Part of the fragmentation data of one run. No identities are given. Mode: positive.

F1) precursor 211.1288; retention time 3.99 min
{105.0243, 244}, {113.0563, 296}, {119.0847, 217}, {122.0696, 261}, {133.0980, 278}, {149.0579, 200}, {153.0670, 278}, {155.1423, 191}, {193.1206, 156}, {195.1211, 261}, {200.1126, 365}, {211.1262, 1000}

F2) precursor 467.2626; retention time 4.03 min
{121.0267, 450}, {157.1245, 400}, {173.1240, 400}, {190.0912, 450}, {195.1407, 400}, {213.1272, 467}, {233.1151, 483}, {235.1323, 400}, {245.0431, 417}, {245.1460, 433}, {251.1194, 500}, {265.1055, 550}, {265.1347, 400}, {312.0744, 400}, {321.1206, 483}, {326.1830, 517}, {351.1773, 450}, {351.2370, 450}, {357.1060, 650}, {389.1660, 500}, {413.1635, 417}, {421.2255, 400}, {433.1701, 417}, {449.2629, 1000}, {450.2839, 483}, {460.2310, 550}, {464.7794, 617}, {465.2469, 750}

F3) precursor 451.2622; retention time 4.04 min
{117.0893, 110}, {136.0618, 114}, {137.0882, 110}, {161.0930, 99}, {171.1119, 136}, {239.1060, 118}, {247.1420, 96}, {251.1277, 202}, {257.0351, 118}, {261.0640, 96}, {265.1114, 110}, {272.1024, 147}, {296.9510, 114}, {307.1959, 125}, {309.1682, 96}, {310.0226, 147}, {335.1794, 177}, {364.6563, 107}, {375.2124, 103}, {377.2171, 107}, {388.1641, 99}, {405.2427, 107}, {414.2246, 96}, {431.2704, 184}, {433.2231, 103}, {436.2542, 103}, {449.2504, 180}, {451.2656, 1000}

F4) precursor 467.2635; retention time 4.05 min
{121.0388, 271}, {139.0489, 181}, {203.1266, 174}, {209.1335, 200}, {245.1359, 174}, {246.1349, 168}, {251.1282, 213}, {265.1503, 206}, {291.1288, 258}, {293.1291, 187}, {318.1470, 181}, {333.1608, 168}, {349.1530, 181}, {351.1914, 194}, {357.2031, 181}, {361.1245, 194}, {363.2202, 194}, {367.2202, 181}, {391.2062, 226}, {397.1891, 219}, {406.2616, 226}, {429.2447, 174}, {431.2606, 284}, {447.2623, 219}, {449.2688, 271}, {450.2600, 219}, {465.2813, 303}, {467.2631, 1000}

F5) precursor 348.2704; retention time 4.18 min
{113.0583, 365}, {141.0855, 519}, {155.1112, 558}, {165.1242, 539}, {173.1167, 1000}, {185.1158, 615}, {189.1092, 442}, {195.1432, 731}, {198.1031, 481}, {204.1241, 519}, {213.1502, 885}, {215.1697, 731}, {231.1698, 346}, {235.1380, 577}, {239.1216, 596}, {240.1790, 558}, {245.0396, 577}, {248.1669, 750}, {267.1159, 346}, {269.1116, 558}, {283.1114, 423}, {287.1196, 442}, {287.1635, 461}, {293.2326, 404}, {294.2155, 519}, {295.2138, 731}, {311.2151, 827}, {346.1863, 423}

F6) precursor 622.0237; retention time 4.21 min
{132.1028, 280}, {152.0806, 227}, {167.1111, 182}, {208.9755, 189}, {228.9107, 288}, {245.9479, 189}, {258.0998, 250}, {268.9126, 205}, {279.2048, 227}, {281.2116, 220}, {290.9384, 197}, {301.0701, 242}, {301.8446, 265}, {305.0952, 265}, {312.9192, 235}, {359.1824, 235}, {361.0191, 227}, {365.1933, 220}, {405.1953, 189}, {415.2141, 197}, {419.2167, 220}, {457.9820, 212}, {465.2193, 205}, {467.2984, 189}, {529.7404, 189}, {540.0127, 189}, {563.3222, 197}, {622.0282, 1000}

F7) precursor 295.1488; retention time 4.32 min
{119.0499, 865}, {123.0815, 162}, {125.0579, 784}, {153.1261, 622}, {184.1391, 568}, {199.0631, 676}, {202.1715, 514}, {211.0881, 595}, {233.0267, 568}, {235.1352, 378}, {237.1181, 1000}, {277.1801, 973}, {292.1154, 378}

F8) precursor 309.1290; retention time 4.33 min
{95.0817, 188}, {99.0387, 179}, {134.0347, 125}, {135.1066, 286}, {167.1084, 205}, {181.1222, 188}, {221.1497, 152}, {246.0415, 134}, {272.8786, 143}, {275.1400, 116}, {275.1697, 277}, {289.1854, 241}, {290.2124, 161}, {291.1427, 205}, {293.2124, 196}, {306.8613, 196}, {307.1439, 223}, {307.1893, 125}, {309.1257, 1000}

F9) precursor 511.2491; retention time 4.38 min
{133.0795, 231}, {165.0987, 325}, {177.1295, 299}, {180.1158, 248}, {195.1182, 239}, {211.0995, 222}, {229.0492, 231}, {259.1244, 239}, {263.1406, 265}, {267.1173, 239}, {281.1313, 222}, {316.1187, 214}, {323.1468, 248}, {329.0884, 239}, {357.0526, 214}, {374.2297, 239}, {375.1240, 205}, {397.7135, 282}, {426.1603, 256}, {431.8980, 214}, {432.1340, 256}, {451.1416, 248}, {455.1944, 239}, {458.9112, 256}, {477.3041, 239}, {480.3065, 222}, {493.3078, 205}, {511.2504, 1000}

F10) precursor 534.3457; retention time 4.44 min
{143.1135, 205}, {144.1247, 105}, {161.1310, 93}, {171.1459, 75}, {177.1030, 93}, {187.1062, 200}, {188.1055, 75}, {193.1205, 80}, {195.1376, 88}, {215.1712, 107}, {233.1822, 235}, {241.1542, 258}, {242.1615, 120}, {259.1651, 360}, {268.1325, 88}, {275.1266, 83}, {295.1592, 78}, {309.1784, 80}, {331.2394, 100}, {349.2200, 110}, {401.2728, 152}, {402.2730, 180}, {412.2405, 83}, {427.2523, 165}, {475.2223, 90}, {517.3239, 1000}, {518.3287, 347}, {519.3228, 135}

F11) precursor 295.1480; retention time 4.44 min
{95.0914, 250}, {107.0443, 308}, {149.0942, 167}, {180.0089, 117}, {199.9885, 300}, {225.0701, 208}, {231.0487, 158}, {233.0844, 108}, {234.9946, 258}, {241.7495, 125}, {243.1759, 200}, {248.9676, 175}, {251.1626, 158}, {256.0815, 242}, {258.1764, 208}, {275.0804, 208}, {276.1946, 167}, {276.3171, 150}, {278.1009, 242}, {278.2271, 217}, {285.1558, 233}, {295.1512, 1000}

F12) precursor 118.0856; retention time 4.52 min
{117.0612, 248}, {118.0653, 202}, {118.0880, 1000}, {118.1410, 233}

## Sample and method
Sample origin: Homo sapiens
Acquired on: maXis
Study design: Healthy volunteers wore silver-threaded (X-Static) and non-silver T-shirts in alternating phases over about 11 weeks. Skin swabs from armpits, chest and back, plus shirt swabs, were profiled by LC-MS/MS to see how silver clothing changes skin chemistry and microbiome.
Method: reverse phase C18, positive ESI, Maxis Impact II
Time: Week 3
Material: skin swab, upper back
Clinical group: healthy
Dataset: Lululemon clothes study
Tags: clothes, beauty
Repository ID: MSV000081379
